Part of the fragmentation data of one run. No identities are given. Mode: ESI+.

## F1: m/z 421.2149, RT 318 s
Mass | Int.
:--- | :---
81.0243 | 14
105.0279 | 3
109.0242 | 14
119.0119 | 4
120.0413 | 4
122.0579 | 4
124.0505 | 12
127.0375 | 6
155.0387 | 20
161.1062 | 3
165.0218 | 3
191.0191 | 3
195.0723 | 7
221.0974 | 3
251.0701 | 3
253.0878 | 5
253.1190 | 3
293.1124 | 3
295.1405 | 3
303.1529 | 3
307.1280 | 4
334.1977 | 3
341.2535 | 100
342.2590 | 21
343.2592 | 4
349.1484 | 3
362.1872 | 3
405.1729 | 4
419.1986 | 5
419.2322 | 5
419.2706 | 4
419.3151 | 3

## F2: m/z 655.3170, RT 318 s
Mass | Int.
:--- | :---
83.0044 | 7
121.0625 | 7
123.0428 | 13
137.0215 | 6
137.0609 | 7
144.0156 | 6
174.9839 | 9
180.9982 | 21
181.9978 | 5
195.0731 | 9
209.0561 | 11
227.0249 | 17
231.0543 | 7
255.1043 | 8
283.0907 | 14
295.1021 | 6
305.1253 | 7
309.1186 | 8
313.1039 | 32
331.1355 | 6
339.1788 | 6
353.1442 | 7
369.1730 | 67
370.1751 | 9
385.2851 | 18
429.3073 | 14
430.3124 | 6
435.2961 | 5
487.1210 | 12
488.1282 | 7
543.1881 | 100
544.1917 | 25
599.2543 | 72
600.2626 | 18
653.5173 | 7
655.3198 | 42

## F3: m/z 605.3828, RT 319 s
Mass | Int.
:--- | :---
83.0391 | 6
111.0421 | 11
123.0035 | 9
139.1132 | 24
140.1180 | 5
149.0994 | 5
167.1129 | 48
293.0961 | 7
309.1319 | 11
323.1170 | 6
337.1308 | 17
338.1370 | 5
349.1661 | 29
365.1965 | 6
379.1829 | 6
385.2827 | 15
390.2056 | 5
393.1950 | 67
394.2002 | 16
395.1734 | 7
405.2339 | 27
406.2328 | 9
419.2525 | 6
421.2353 | 6
421.2567 | 5
446.2794 | 8
449.2620 | 100
450.2635 | 21
451.2609 | 7
461.2991 | 80
462.3017 | 22
463.3046 | 6
505.3264 | 38
506.3329 | 14
561.3937 | 5
579.9316 | 5

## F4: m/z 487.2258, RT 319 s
Mass | Int.
:--- | :---
89.0165 | 1
121.0649 | 1
123.0046 | 1
123.0426 | 1
133.0500 | 1
135.0403 | 1
142.9040 | 10
144.0134 | 1
160.9241 | 1
163.0415 | 1
179.0780 | 1
183.0374 | 1
195.0905 | 1
197.0516 | 1
211.0725 | 1
239.0698 | 1
263.0673 | 1
283.0984 | 1
311.1302 | 1
363.2319 | 1
367.2715 | 6
368.2756 | 2
375.2072 | 1
383.2658 | 1
384.2624 | 1
407.2654 | 3
408.2670 | 2
447.3358 | 13
448.3395 | 4
449.3430 | 1
485.2325 | 1
485.3368 | 1
485.3773 | 1
487.2254 | 100

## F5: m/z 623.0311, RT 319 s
Mass | Int.
:--- | :---
186.9365 | 3
245.9157 | 3
269.9200 | 5
289.9279 | 6
309.9358 | 5
331.9405 | 9
351.9464 | 7
373.9500 | 4
385.2763 | 4
393.9603 | 17
413.9664 | 16
415.9616 | 9
429.3094 | 8
455.9807 | 16
457.9789 | 6
475.9898 | 15
477.9831 | 32
540.0032 | 70
541.0092 | 8
558.0151 | 27
621.4247 | 5
623.0323 | 100

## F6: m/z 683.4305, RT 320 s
Mass | Int.
:--- | :---
124.0495 | 4
137.0215 | 3
209.0590 | 3
235.1095 | 3
253.0847 | 3
279.1049 | 4
339.1399 | 3
369.1741 | 3
371.1528 | 5
405.1931 | 9
409.2328 | 3
429.3101 | 6
430.3126 | 4
439.1870 | 7
495.2590 | 15
496.2677 | 5
527.3106 | 15
528.3195 | 7
531.2569 | 5
551.3281 | 7
552.3306 | 3
567.3525 | 6
581.3393 | 4
582.3666 | 100
583.3699 | 40
584.3765 | 17
585.3846 | 3
607.3869 | 6
608.3974 | 3
639.4315 | 5
640.4374 | 4
663.4481 | 3
664.4658 | 3
681.3505 | 3
681.5594 | 3
683.4313 | 12

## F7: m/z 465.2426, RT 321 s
Mass | Int.
:--- | :---
385.2815 | 100
386.2860 | 22
387.2864 | 3

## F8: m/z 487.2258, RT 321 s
Mass | Int.
:--- | :---
89.0145 | 2
115.0382 | 2
121.0638 | 1
123.0039 | 3
133.0461 | 2
137.0589 | 1
141.0580 | 1
142.9037 | 13
151.0617 | 1
161.0649 | 1
165.0190 | 1
165.0608 | 1
173.0499 | 1
195.0725 | 1
221.0967 | 1
223.0366 | 1
311.1353 | 1
314.1160 | 1
319.2251 | 2
367.2708 | 8
368.2734 | 2
371.2097 | 2
372.2147 | 1
407.2633 | 4
409.2625 | 1
447.3407 | 5
448.3369 | 2
485.2923 | 2
487.2258 | 100

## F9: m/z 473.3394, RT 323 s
Mass | Int.
:--- | :---
95.0397 | 1
97.0225 | 2
97.0589 | 1
107.0440 | 1
123.0027 | 1
123.0413 | 1
137.0223 | 2
139.0440 | 1
179.0794 | 1
181.0561 | 1
181.1302 | 1
197.0526 | 2
205.0950 | 1
207.0739 | 1
209.0553 | 2
211.0680 | 1
225.0861 | 3
235.1158 | 1
237.0880 | 1
251.0273 | 17
252.0303 | 1
267.1072 | 1
275.1435 | 1
307.0924 | 27
308.0992 | 2
311.1303 | 1
313.2848 | 1
363.1606 | 16
364.1583 | 4
385.1651 | 1
419.2181 | 1
470.3091 | 1
471.2678 | 2
471.3321 | 3
473.3393 | 100

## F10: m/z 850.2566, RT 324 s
Mass | Int.
:--- | :---
149.0113 | 3
167.0256 | 9
223.0403 | 21
224.0407 | 4
225.0204 | 9
239.0730 | 5
281.0337 | 4
284.9926 | 20
285.9921 | 4
286.9919 | 3
297.0655 | 9
298.0647 | 2
299.0456 | 42
300.0467 | 11
301.0426 | 6
303.0051 | 4
341.0052 | 4
355.0575 | 100
356.0587 | 37
357.0566 | 19
358.0564 | 4
359.0168 | 38
360.0172 | 13
361.0142 | 8
371.0904 | 34
372.0913 | 12
373.0790 | 11
374.0728 | 4
415.0285 | 4
429.0812 | 22
430.0814 | 11
431.0826 | 6
445.1130 | 10
446.1153 | 4
447.1073 | 3
503.1012 | 3

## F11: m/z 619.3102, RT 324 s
Mass | Int.
:--- | :---
133.0520 | 1
144.0149 | 1
204.9499 | 1
209.0518 | 1
269.9158 | 1
274.9110 | 1
287.9299 | 1
289.9265 | 1
291.9264 | 1
292.9092 | 1
311.9284 | 1
329.9411 | 1
331.9413 | 1
333.9301 | 1
351.9416 | 1
353.9396 | 1
363.1639 | 1
373.9530 | 1
393.9639 | 2
395.9543 | 1
411.9707 | 1
413.9622 | 2
415.9632 | 3
429.3067 | 1
455.9800 | 2
457.9740 | 1
475.9885 | 4
477.9832 | 6
499.3532 | 6
500.3578 | 1
539.3495 | 1
540.0012 | 17
541.0048 | 2
558.0153 | 6
617.3259 | 1
619.3102 | 100

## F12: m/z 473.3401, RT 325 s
Mass | Int.
:--- | :---
102.0849 | 1
113.0207 | 2
123.0045 | 2
123.0435 | 1
131.0492 | 1
173.0455 | 2
193.0976 | 2
195.0759 | 1
209.0541 | 1
225.0931 | 2
251.0263 | 24
252.0289 | 1
307.0937 | 16
308.0956 | 4
333.1524 | 1
363.1606 | 16
364.1649 | 2
385.1721 | 3
386.1737 | 3
415.2053 | 1
470.3124 | 1
470.4684 | 2
471.3202 | 4
473.3393 | 100

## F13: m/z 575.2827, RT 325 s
Mass | Int.
:--- | :---
89.0147 | 1
100.0350 | 1
102.0870 | 1
109.0611 | 1
124.0817 | 1
137.0191 | 1
142.9013 | 1
144.0151 | 1
151.1171 | 1
168.9866 | 1
172.0751 | 1
181.0561 | 1
191.0437 | 1
201.1363 | 1
217.0766 | 1
265.0849 | 1
293.1537 | 1
295.0746 | 1
295.1357 | 1
327.1891 | 2
341.1833 | 1
364.1711 | 1
385.1639 | 1
386.1718 | 1
429.3121 | 1
455.3269 | 10
456.3286 | 3
495.3225 | 2
572.0295 | 1
572.4437 | 1
573.3051 | 2
573.4127 | 1
573.4479 | 2
575.2823 | 100

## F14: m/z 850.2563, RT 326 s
Mass | Int.
:--- | :---
72.9988 | 4
91.0134 | 3
149.0116 | 3
167.0250 | 9
223.0399 | 23
224.0414 | 5
225.0198 | 10
239.0737 | 6
281.0331 | 4
284.9922 | 23
285.9920 | 5
286.9897 | 3
297.0650 | 7
299.0453 | 45
300.0454 | 11
301.0442 | 6
303.0038 | 5
341.0050 | 4
355.0572 | 100
356.0577 | 30
357.0551 | 20
358.0576 | 4
359.0166 | 45
360.0165 | 14
361.0150 | 9
371.0901 | 30
372.0908 | 12
373.0766 | 9
374.0740 | 3
415.0277 | 5
429.0808 | 21
430.0813 | 11
431.0786 | 5
445.1133 | 10
446.1141 | 3
447.1097 | 3

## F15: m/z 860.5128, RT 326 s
Mass | Int.
:--- | :---
217.0452 | 1
243.1146 | 1
445.2147 | 3
460.2068 | 1
471.2824 | 3
472.2850 | 1
648.3657 | 3
649.3658 | 2
650.3492 | 3
651.3512 | 2
665.3696 | 35
666.3717 | 15
667.3777 | 4
706.3947 | 1
781.5319 | 3
782.5363 | 1
857.2091 | 8
858.2124 | 6
860.5127 | 100

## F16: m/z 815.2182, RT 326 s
Mass | Int.
:--- | :---
72.9997 | 5
91.0121 | 6
149.0114 | 21
167.0244 | 48
168.0248 | 8
221.0605 | 7
225.0201 | 25
239.0730 | 66
240.0747 | 11
266.9782 | 5
281.0340 | 11
284.9919 | 41
285.9922 | 7
286.9883 | 6
299.0456 | 81
300.0466 | 17
301.0435 | 10
303.0031 | 10
344.9618 | 12
345.9613 | 4
355.0584 | 100
356.0584 | 27
357.0545 | 21
359.0179 | 35
360.0165 | 14
361.0149 | 9
373.0739 | 7
415.0294 | 23
416.0258 | 9
417.0253 | 5
418.9871 | 13
419.9846 | 6
429.0818 | 5
489.0553 | 5
737.5045 | 36
738.5122 | 10

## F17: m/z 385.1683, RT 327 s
Mass | Int.
:--- | :---
95.0045 | 2
107.0445 | 2
123.0047 | 6
123.0450 | 3
123.0787 | 2
127.0627 | 2
137.0251 | 2
137.0623 | 2
163.0836 | 2
169.0528 | 1
174.9869 | 3
179.0412 | 2
181.0513 | 2
183.0354 | 2
195.0723 | 2
197.0529 | 2
214.1945 | 2
225.0156 | 2
326.3240 | 1
343.1158 | 2
382.3977 | 4
383.2790 | 1
383.3912 | 3
385.1684 | 100

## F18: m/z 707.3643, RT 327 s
Mass | Int.
:--- | :---
133.0493 | 1
587.4088 | 2
588.4160 | 1
605.4334 | 1
606.4203 | 1
607.4288 | 2
705.3871 | 1
705.5107 | 1
707.3649 | 100

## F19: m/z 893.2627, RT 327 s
Mass | Int.
:--- | :---
91.0148 | 6
149.0118 | 6
167.0259 | 25
223.0399 | 21
225.0194 | 9
239.0713 | 22
240.0731 | 4
284.9903 | 17
285.9957 | 8
297.0642 | 10
299.0460 | 69
300.0445 | 13
301.0412 | 6
355.0582 | 100
356.0588 | 45
357.0576 | 16
358.0526 | 4
359.0184 | 47
360.0134 | 8
361.0126 | 14
371.0895 | 36
372.0901 | 10
373.0692 | 13
375.0659 | 5
415.0301 | 11
416.0278 | 5
418.9858 | 4
429.0804 | 30
430.0785 | 13
431.0807 | 7
432.0780 | 7
445.1157 | 9
446.1170 | 4
447.1049 | 5
797.5035 | 4
891.6692 | 13

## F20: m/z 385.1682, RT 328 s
Mass | Int.
:--- | :---
98.9422 | 2
105.0286 | 4
121.0638 | 1
122.0626 | 2
123.0428 | 2
137.0577 | 1
170.0811 | 1
181.0524 | 1
183.0376 | 2
187.1185 | 1
197.0542 | 2
200.2108 | 2
201.2176 | 1
214.1918 | 5
215.1953 | 2
225.0201 | 2
237.0846 | 2
255.0998 | 2
326.3263 | 1
371.3070 | 2
382.3937 | 25
383.2249 | 1
383.2693 | 1
383.3964 | 16
385.1674 | 100

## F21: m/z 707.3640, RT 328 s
Mass | Int.
:--- | :---
587.4109 | 2
588.4130 | 1
605.4174 | 1
606.4288 | 1
607.4297 | 2
705.3781 | 1
707.3645 | 100

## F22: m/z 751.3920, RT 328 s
Mass | Int.
:--- | :---
88.0677 | 1
123.0040 | 1
385.1709 | 1
631.4380 | 2
649.4471 | 1
650.4465 | 1
651.4604 | 3
654.4285 | 1
655.4323 | 1
666.4315 | 1
749.4056 | 1
749.5451 | 1
751.3919 | 100

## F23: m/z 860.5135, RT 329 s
Mass | Int.
:--- | :---
123.0046 | 5
195.1140 | 4
198.1216 | 3
202.1524 | 3
209.0517 | 3
217.0471 | 3
223.0727 | 3
243.1275 | 2
249.0869 | 4
329.1529 | 3
353.1505 | 3
382.3938 | 4
383.1567 | 3
385.1679 | 4
386.1743 | 3
386.3315 | 7
389.2186 | 3
413.1643 | 3
437.2090 | 3
445.2165 | 5
471.2860 | 4
519.2623 | 4
649.3739 | 4
650.3454 | 3
665.3710 | 43
666.3732 | 15
667.3849 | 3
693.4744 | 2
737.5084 | 7
781.5363 | 36
782.5373 | 12
783.5338 | 7
857.2053 | 8
857.4245 | 3
858.2307 | 4
860.5156 | 100

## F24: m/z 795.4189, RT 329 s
Mass | Int.
:--- | :---
89.0151 | 1
132.1020 | 2
136.0772 | 1
193.0589 | 1
211.0712 | 1
235.1076 | 1
393.2201 | 1
409.1708 | 1
437.1706 | 1
517.3676 | 1
675.4659 | 1
676.4731 | 1
693.4728 | 1
694.4807 | 4
695.4875 | 3
696.4837 | 1
708.3745 | 1
793.4414 | 1
793.5553 | 1
795.4190 | 100

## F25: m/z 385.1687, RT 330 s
Mass | Int.
:--- | :---
98.9420 | 3
109.0246 | 2
116.0692 | 3
123.0035 | 4
124.0464 | 3
125.0220 | 2
139.0395 | 2
174.9855 | 3
179.0411 | 3
183.0327 | 2
186.1553 | 3
200.2102 | 13
201.2136 | 5
214.1920 | 22
215.1933 | 5
223.0700 | 2
231.0556 | 2
255.1023 | 3
370.3012 | 3
382.3940 | 100
383.3982 | 52
385.1683 | 87

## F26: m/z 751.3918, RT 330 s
Mass | Int.
:--- | :---
88.0675 | 1
123.0026 | 1
123.0806 | 1
124.0073 | 1
195.0742 | 1
209.0863 | 1
233.0961 | 1
271.0901 | 1
271.1285 | 1
283.0935 | 1
311.1354 | 1
325.1380 | 1
329.1450 | 1
385.1656 | 1
386.1687 | 1
387.1883 | 1
389.2282 | 1
395.1570 | 1
460.2951 | 1
463.2676 | 1
471.2789 | 1
487.2688 | 1
607.3813 | 1
631.4262 | 1
649.4503 | 2
650.4408 | 1
651.4561 | 1
654.4264 | 3
655.4407 | 1
666.4341 | 1
748.3604 | 1
749.3383 | 1
749.4236 | 1
749.5478 | 2
751.3920 | 100

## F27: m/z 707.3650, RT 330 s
Mass | Int.
:--- | :---
123.0060 | 1
144.0143 | 1
151.1137 | 1
181.0581 | 1
197.0512 | 1
202.1559 | 1
209.0518 | 1
237.0854 | 1
255.0976 | 1
263.1029 | 1
293.1228 | 1
295.1360 | 1
309.1475 | 1
321.1548 | 1
337.1480 | 1
337.1846 | 1
341.1396 | 1
351.1563 | 1
353.1476 | 1
353.1835 | 1
363.1665 | 1
369.1802 | 1
385.1663 | 1
587.4139 | 4
588.4041 | 1
605.4260 | 1
606.4349 | 1
607.3891 | 1
607.4358 | 2
619.3130 | 1
627.4171 | 1
663.4557 | 1
704.4942 | 1
705.3782 | 2
705.5087 | 2
707.3653 | 100

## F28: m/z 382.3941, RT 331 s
Mass | Int.
:--- | :---
102.0826 | 1
116.0666 | 2
121.0269 | 2
123.0029 | 2
124.0503 | 2
137.0223 | 1
137.0611 | 2
155.0746 | 2
165.0222 | 2
179.0385 | 3
181.0544 | 2
186.1568 | 4
187.1598 | 2
193.0566 | 3
196.1835 | 2
200.2121 | 9
201.2111 | 1
209.0536 | 4
214.1907 | 10
215.1963 | 3
235.0677 | 1
251.0691 | 1
255.1001 | 2
309.1092 | 2
380.1978 | 2
380.2488 | 1
382.3949 | 100

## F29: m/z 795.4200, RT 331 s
Mass | Int.
:--- | :---
132.1011 | 2
133.0478 | 1
135.0483 | 1
144.0111 | 1
164.0524 | 1
175.0568 | 1
179.0481 | 1
202.1570 | 1
209.0548 | 1
237.0892 | 1
251.1025 | 1
307.1326 | 1
309.1102 | 1
321.1609 | 1
357.1388 | 1
367.1560 | 1
383.1900 | 1
385.1646 | 1
391.2316 | 1
393.1434 | 1
405.2168 | 1
413.1658 | 1
434.3334 | 1
495.2580 | 1
496.2693 | 1
551.3404 | 1
675.4565 | 1
676.4587 | 1
693.4792 | 3
694.4769 | 2
695.4781 | 4
696.4937 | 1
707.3629 | 2
793.4368 | 2
793.5642 | 3
795.4185 | 100

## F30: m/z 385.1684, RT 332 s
Mass | Int.
:--- | :---
80.0058 | 2
98.9432 | 6
102.0874 | 2
109.0625 | 2
113.0198 | 2
123.0042 | 5
123.0411 | 5
137.0188 | 4
137.0604 | 4
138.0306 | 3
142.9041 | 8
149.1011 | 2
165.0217 | 3
181.0567 | 5
183.0341 | 3
183.0661 | 2
188.1189 | 2
195.0688 | 2
208.1099 | 2
214.1922 | 4
251.1071 | 3
255.0992 | 4
294.1312 | 2
325.1278 | 3
331.1150 | 2
382.3929 | 16
383.1742 | 11
383.3998 | 8
385.1686 | 100

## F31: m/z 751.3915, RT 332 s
Mass | Int.
:--- | :---
88.0673 | 2
103.0012 | 1
109.0614 | 1
123.0051 | 2
163.0410 | 2
193.0603 | 1
202.1526 | 1
211.0674 | 1
219.1012 | 1
222.1274 | 1
267.0987 | 1
271.0949 | 1
307.1099 | 1
323.1266 | 2
341.1439 | 1
351.1667 | 1
383.1559 | 1
385.1697 | 5
386.1673 | 2
387.1609 | 2
387.1935 | 1
409.2449 | 1
417.2093 | 1
419.2297 | 1
421.2747 | 1
607.3927 | 2
631.4388 | 1
649.4429 | 1
651.4600 | 2
652.4561 | 2
748.3717 | 2
748.4223 | 1
749.3722 | 1
749.4180 | 4
749.5351 | 3
751.3926 | 100

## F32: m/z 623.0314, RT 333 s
Mass | Int.
:--- | :---
269.9168 | 5
287.9360 | 4
289.9247 | 5
291.9185 | 5
329.9438 | 4
331.9414 | 5
333.9340 | 4
393.9612 | 19
413.9665 | 6
415.9632 | 9
455.9774 | 13
457.9772 | 5
475.9882 | 18
477.9839 | 36
478.9868 | 5
540.0020 | 81
541.0040 | 12
558.0157 | 30
559.0182 | 5
620.3156 | 6
621.3026 | 4
621.4098 | 4
623.0321 | 100

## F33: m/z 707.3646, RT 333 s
Mass | Int.
:--- | :---
122.0581 | 4
123.0055 | 2
123.0420 | 2
125.0605 | 2
133.0487 | 2
153.0212 | 2
179.0418 | 2
181.0517 | 2
195.0753 | 2
197.0494 | 2
224.9862 | 3
251.1050 | 2
267.0950 | 2
325.1444 | 3
329.1454 | 4
331.1299 | 2
357.1419 | 2
367.1623 | 2
371.1555 | 2
383.1780 | 4
385.1662 | 6
399.1910 | 2
403.1861 | 3
413.1807 | 2
459.1990 | 3
495.2534 | 2
543.3851 | 2
551.3412 | 3
587.4151 | 2
588.4160 | 3
589.3865 | 2
647.4420 | 2
663.4549 | 2
705.3826 | 5
705.5182 | 5
707.3652 | 100

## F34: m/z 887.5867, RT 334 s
Mass | Int.
:--- | :---
471.2792 | 7
580.3114 | 4
619.3751 | 4
635.3707 | 33
636.3748 | 14
637.3776 | 4
666.4267 | 26
667.4263 | 12
668.4340 | 3
692.4451 | 2
775.4579 | 22
776.4621 | 10
777.4679 | 2
829.5079 | 3
830.5145 | 100
831.5185 | 65
832.5217 | 21
833.5242 | 5
884.4803 | 4
887.5854 | 74

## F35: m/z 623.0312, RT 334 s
Mass | Int.
:--- | :---
125.9531 | 5
269.9163 | 3
287.9272 | 4
289.9242 | 4
331.9419 | 8
351.9502 | 5
353.9393 | 6
373.9548 | 4
393.9610 | 19
413.9690 | 9
415.9625 | 10
455.9821 | 21
457.1874 | 4
475.9876 | 17
477.9825 | 32
478.9829 | 5
513.2506 | 3
540.0033 | 89
541.0060 | 10
558.0145 | 28
559.0167 | 5
621.4162 | 5
623.0305 | 100

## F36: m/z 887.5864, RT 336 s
Mass | Int.
:--- | :---
123.0029 | 7
207.0721 | 6
217.0673 | 5
239.1015 | 5
251.0679 | 5
253.0804 | 6
253.1142 | 6
255.1011 | 9
279.1039 | 5
283.0954 | 5
311.1284 | 8
323.1270 | 5
341.1445 | 5
383.1715 | 8
443.2162 | 5
471.2780 | 9
515.2844 | 5
619.3832 | 5
635.3695 | 29
635.4210 | 7
636.3668 | 12
655.4457 | 5
666.4271 | 30
667.4321 | 23
692.4423 | 5
693.4440 | 8
775.4626 | 17
776.4537 | 16
830.5159 | 100
831.5176 | 57
832.5181 | 20
833.5201 | 5
884.4847 | 13
885.5369 | 5
887.5870 | 60

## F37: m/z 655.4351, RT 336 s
Mass | Int.
:--- | :---
123.0038 | 3
139.0394 | 2
165.0205 | 2
180.9980 | 2
181.0554 | 4
182.1250 | 2
186.1218 | 2
197.0510 | 3
228.1258 | 2
255.1162 | 2
283.0973 | 2
285.1141 | 2
295.1063 | 3
295.1366 | 3
323.1384 | 2
365.1432 | 2
369.1740 | 3
383.1719 | 5
385.1683 | 3
417.2366 | 3
443.2848 | 3
445.2654 | 27
446.2677 | 8
460.2888 | 78
461.2927 | 27
462.2919 | 4
478.3047 | 2
495.2621 | 2
501.3173 | 4
543.1862 | 3
551.3228 | 2
599.2440 | 3
652.5525 | 2
653.4072 | 2
653.5322 | 5
655.4344 | 100

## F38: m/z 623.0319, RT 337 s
Mass | Int.
:--- | :---
287.9305 | 4
289.9261 | 6
331.9417 | 6
351.9455 | 5
353.9442 | 6
393.9600 | 16
395.9612 | 4
413.9661 | 9
415.9659 | 12
455.9788 | 19
457.9794 | 4
475.9886 | 19
477.9842 | 29
496.2665 | 4
540.0031 | 100
541.0073 | 13
551.3230 | 5
558.0157 | 29
559.0132 | 4
621.4221 | 7
623.0323 | 99

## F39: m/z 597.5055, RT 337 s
Mass | Int.
:--- | :---
109.0620 | 1
122.0579 | 10
123.0446 | 1
124.0499 | 30
125.0532 | 1
134.0532 | 1
142.0868 | 1
177.0572 | 1
181.0551 | 1
209.0529 | 1
211.0691 | 1
223.0770 | 1
235.1090 | 1
237.0882 | 1
253.1198 | 1
293.1192 | 1
295.1357 | 1
307.0938 | 1
309.1133 | 1
321.1555 | 1
323.1348 | 1
329.1487 | 1
335.2031 | 1
353.1835 | 1
363.1617 | 1
383.1830 | 1
385.1723 | 1
429.3075 | 1
517.2653 | 1
517.3670 | 1
554.3518 | 1
595.3085 | 1
595.3782 | 3
595.4267 | 2
595.4785 | 1
597.5070 | 100

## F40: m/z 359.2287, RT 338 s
Mass | Int.
:--- | :---
107.0445 | 5
109.0245 | 4
123.0457 | 4
155.0400 | 3
173.0438 | 3
179.0385 | 3
193.0582 | 4
203.1156 | 3
209.0590 | 3
357.1307 | 3
357.1974 | 2
357.2476 | 12
359.2285 | 100

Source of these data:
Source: Pseudo-nitzschia multistriata
Mass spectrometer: impact HD
Preparation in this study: Cells dried and extracted with methanol; supernatants extracted by C18 solid phase extraction and eluted with methanol. UPLC Kinetex C18 column, Bruker Maxis Impact Q-TOF, ESI positive mode.
Run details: extract: methanol; C18 solid phase extraction; material: culture supernatant (exometabolome)
Title: Pseudo-nitzschia multistriata
MassIVE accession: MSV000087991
